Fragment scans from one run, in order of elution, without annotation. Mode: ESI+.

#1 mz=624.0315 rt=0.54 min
| m/z | rel. int. |
|---|---|
| 475.992 | 3 |
| 477.988 | 5 |
| 540.004 | 11 |
| 558.014 | 4 |
| 622.029 | 100 |

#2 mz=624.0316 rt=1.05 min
| m/z | rel. int. |
|---|---|
| 393.970 | 3 |
| 477.987 | 5 |
| 540.005 | 12 |
| 558.015 | 4 |
| 622.029 | 100 |

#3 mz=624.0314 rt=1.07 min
| m/z | rel. int. |
|---|---|
| 477.988 | 5 |
| 540.005 | 12 |
| 558.015 | 4 |
| 622.029 | 100 |

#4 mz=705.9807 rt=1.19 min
| m/z | rel. int. |
|---|---|
| 300.027 | 9 |
| 366.114 | 8 |
| 377.949 | 8 |
| 416.034 | 9 |
| 451.121 | 10 |
| 491.534 | 9 |
| 531.253 | 10 |
| 555.133 | 8 |
| 556.380 | 9 |
| 602.022 | 18 |
| 603.023 | 12 |
| 622.024 | 24 |
| 644.010 | 100 |
| 645.014 | 15 |
| 646.009 | 11 |
| 651.990 | 9 |
| 685.968 | 8 |
| 705.971 | 11 |

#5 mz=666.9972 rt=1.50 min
| m/z | rel. int. |
|---|---|
| 166.043 | 7 |
| 186.126 | 9 |
| 203.102 | 9 |
| 217.119 | 9 |
| 230.119 | 8 |
| 270.013 | 10 |
| 274.102 | 7 |
| 287.147 | 7 |
| 359.248 | 8 |
| 402.427 | 8 |
| 540.000 | 13 |
| 558.120 | 9 |
| 561.380 | 8 |
| 573.863 | 7 |
| 622.026 | 100 |
| 623.027 | 26 |
| 624.043 | 11 |
| 645.635 | 8 |

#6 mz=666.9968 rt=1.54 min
| m/z | rel. int. |
|---|---|
| 144.084 | 13 |
| 147.080 | 12 |
| 187.071 | 12 |
| 204.972 | 12 |
| 226.045 | 12 |
| 240.119 | 12 |
| 342.240 | 14 |
| 344.099 | 12 |
| 350.805 | 12 |
| 359.711 | 13 |
| 393.974 | 19 |
| 409.254 | 14 |
| 458.182 | 13 |
| 474.090 | 12 |
| 620.862 | 13 |
| 622.026 | 100 |
| 622.151 | 12 |
| 623.032 | 30 |

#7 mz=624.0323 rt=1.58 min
| m/z | rel. int. |
|---|---|
| 477.988 | 4 |
| 540.004 | 11 |
| 558.015 | 4 |
| 622.029 | 100 |

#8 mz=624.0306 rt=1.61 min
| m/z | rel. int. |
|---|---|
| 477.988 | 5 |
| 540.005 | 12 |
| 558.014 | 4 |
| 622.029 | 100 |

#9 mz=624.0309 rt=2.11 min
| m/z | rel. int. |
|---|---|
| 393.969 | 4 |
| 475.992 | 3 |
| 477.987 | 5 |
| 540.004 | 11 |
| 558.014 | 4 |
| 622.029 | 100 |

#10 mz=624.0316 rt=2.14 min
| m/z | rel. int. |
|---|---|
| 477.988 | 5 |
| 540.005 | 12 |
| 558.014 | 4 |
| 622.029 | 100 |

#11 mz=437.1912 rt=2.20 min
| m/z | rel. int. |
|---|---|
| 140.995 | 9 |
| 152.059 | 10 |
| 177.055 | 12 |
| 193.039 | 9 |
| 235.128 | 11 |
| 259.096 | 9 |
| 301.144 | 10 |
| 309.144 | 10 |
| 311.816 | 10 |
| 313.180 | 10 |
| 321.144 | 10 |
| 326.079 | 9 |
| 347.115 | 10 |
| 351.256 | 10 |
| 362.268 | 9 |
| 366.122 | 9 |
| 377.130 | 9 |
| 437.191 | 100 |

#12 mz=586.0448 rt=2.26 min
| m/z | rel. int. |
|---|---|
| 171.102 | 15 |
| 211.148 | 16 |
| 221.142 | 13 |
| 231.073 | 14 |
| 290.932 | 13 |
| 307.134 | 12 |
| 322.118 | 13 |
| 325.177 | 12 |
| 337.166 | 12 |
| 344.221 | 12 |
| 375.272 | 13 |
| 413.976 | 18 |
| 437.962 | 13 |
| 456.985 | 12 |
| 476.986 | 15 |
| 558.013 | 100 |
| 559.016 | 20 |
| 586.048 | 20 |

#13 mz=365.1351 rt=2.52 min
| m/z | rel. int. |
|---|---|
| 71.021 | 12 |
| 105.031 | 12 |
| 121.104 | 14 |
| 125.062 | 12 |
| 133.105 | 15 |
| 135.015 | 14 |
| 149.032 | 17 |
| 151.026 | 14 |
| 166.918 | 12 |
| 182.126 | 12 |
| 199.143 | 13 |
| 227.072 | 16 |
| 243.096 | 13 |
| 283.056 | 12 |
| 323.003 | 13 |
| 327.225 | 16 |
| 363.268 | 12 |
| 365.135 | 100 |

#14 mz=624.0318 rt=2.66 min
| m/z | rel. int. |
|---|---|
| 393.970 | 3 |
| 475.992 | 3 |
| 477.988 | 5 |
| 540.004 | 10 |
| 558.015 | 4 |
| 622.029 | 100 |

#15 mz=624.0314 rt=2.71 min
| m/z | rel. int. |
|---|---|
| 393.969 | 3 |
| 475.992 | 3 |
| 477.987 | 4 |
| 540.005 | 12 |
| 558.015 | 4 |
| 622.029 | 100 |
| 624.031 | 3 |

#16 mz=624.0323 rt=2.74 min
| m/z | rel. int. |
|---|---|
| 477.988 | 4 |
| 540.004 | 11 |
| 558.014 | 3 |
| 622.029 | 100 |

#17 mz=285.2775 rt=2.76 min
| m/z | rel. int. |
|---|---|
| 105.067 | 100 |
| 109.100 | 53 |
| 119.086 | 61 |
| 121.099 | 62 |
| 123.114 | 52 |
| 133.101 | 67 |
| 139.111 | 52 |
| 145.062 | 62 |
| 149.132 | 73 |
| 157.101 | 45 |
| 159.116 | 55 |
| 161.093 | 64 |
| 171.115 | 86 |
| 175.145 | 61 |
| 186.110 | 59 |
| 229.156 | 48 |
| 243.210 | 47 |
| 283.207 | 91 |

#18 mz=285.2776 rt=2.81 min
| m/z | rel. int. |
|---|---|
| 121.100 | 44 |
| 133.101 | 35 |
| 135.115 | 59 |
| 145.102 | 37 |
| 149.129 | 29 |
| 159.120 | 42 |
| 161.095 | 41 |
| 163.147 | 35 |
| 164.118 | 40 |
| 173.096 | 34 |
| 173.128 | 37 |
| 185.096 | 31 |
| 201.124 | 100 |
| 215.141 | 55 |
| 229.157 | 31 |
| 243.167 | 38 |
| 257.185 | 36 |
| 283.206 | 51 |

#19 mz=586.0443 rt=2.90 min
| m/z | rel. int. |
|---|---|
| 178.109 | 10 |
| 216.110 | 11 |
| 252.992 | 10 |
| 301.139 | 12 |
| 306.114 | 11 |
| 311.251 | 16 |
| 319.234 | 11 |
| 329.240 | 10 |
| 331.946 | 17 |
| 351.956 | 12 |
| 373.972 | 11 |
| 393.962 | 14 |
| 413.977 | 17 |
| 475.991 | 26 |
| 558.014 | 100 |
| 559.015 | 13 |
| 560.019 | 12 |
| 586.047 | 55 |

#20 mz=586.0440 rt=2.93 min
| m/z | rel. int. |
|---|---|
| 161.091 | 7 |
| 179.065 | 8 |
| 187.947 | 9 |
| 211.101 | 8 |
| 233.090 | 8 |
| 287.234 | 11 |
| 293.211 | 8 |
| 301.139 | 19 |
| 309.214 | 8 |
| 309.949 | 7 |
| 333.242 | 8 |
| 362.290 | 8 |
| 393.976 | 14 |
| 475.986 | 13 |
| 558.013 | 100 |
| 558.139 | 15 |
| 559.020 | 10 |
| 586.044 | 34 |

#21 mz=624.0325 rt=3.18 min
| m/z | rel. int. |
|---|---|
| 393.969 | 3 |
| 477.988 | 5 |
| 540.005 | 12 |
| 558.016 | 4 |
| 622.029 | 100 |

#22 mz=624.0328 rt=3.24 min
| m/z | rel. int. |
|---|---|
| 393.969 | 3 |
| 477.988 | 5 |
| 540.005 | 13 |
| 558.014 | 4 |
| 622.029 | 100 |

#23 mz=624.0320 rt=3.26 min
| m/z | rel. int. |
|---|---|
| 393.970 | 4 |
| 455.988 | 4 |
| 475.992 | 4 |
| 477.988 | 7 |
| 540.005 | 11 |
| 558.016 | 4 |
| 622.029 | 100 |

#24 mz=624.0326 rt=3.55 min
| m/z | rel. int. |
|---|---|
| 393.970 | 3 |
| 455.987 | 3 |
| 475.993 | 3 |
| 477.988 | 6 |
| 540.005 | 12 |
| 558.015 | 5 |
| 622.029 | 100 |

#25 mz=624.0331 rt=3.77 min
| m/z | rel. int. |
|---|---|
| 393.969 | 4 |
| 475.992 | 3 |
| 477.988 | 5 |
| 540.004 | 12 |
| 558.015 | 4 |
| 622.029 | 100 |

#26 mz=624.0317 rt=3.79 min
| m/z | rel. int. |
|---|---|
| 393.971 | 3 |
| 477.989 | 5 |
| 540.005 | 11 |
| 558.016 | 4 |
| 622.028 | 100 |

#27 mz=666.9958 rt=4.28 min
| m/z | rel. int. |
|---|---|
| 124.072 | 11 |
| 136.080 | 15 |
| 259.849 | 11 |
| 260.131 | 11 |
| 281.123 | 13 |
| 376.135 | 13 |
| 397.771 | 12 |
| 434.226 | 11 |
| 459.259 | 12 |
| 506.497 | 11 |
| 517.367 | 11 |
| 533.537 | 15 |
| 571.627 | 12 |
| 587.196 | 12 |
| 622.025 | 100 |
| 623.029 | 46 |
| 624.023 | 16 |
| 662.856 | 11 |

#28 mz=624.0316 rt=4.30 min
| m/z | rel. int. |
|---|---|
| 393.969 | 3 |
| 477.987 | 5 |
| 540.004 | 12 |
| 558.015 | 4 |
| 622.028 | 100 |

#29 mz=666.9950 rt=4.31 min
| m/z | rel. int. |
|---|---|
| 173.125 | 13 |
| 193.150 | 11 |
| 248.131 | 9 |
| 313.201 | 10 |
| 342.107 | 11 |
| 359.259 | 15 |
| 413.973 | 10 |
| 425.907 | 10 |
| 428.084 | 9 |
| 447.863 | 9 |
| 469.171 | 9 |
| 472.417 | 10 |
| 475.994 | 12 |
| 540.007 | 20 |
| 622.027 | 100 |
| 623.040 | 14 |
| 624.031 | 12 |
| 648.994 | 10 |

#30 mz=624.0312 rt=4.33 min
| m/z | rel. int. |
|---|---|
| 475.991 | 3 |
| 477.987 | 5 |
| 540.005 | 12 |
| 558.014 | 4 |
| 622.029 | 100 |

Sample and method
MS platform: maXis
Run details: run type: blank
Data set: Cave Bacteria Metabolic Profiling
Tags: Cave Bacteria
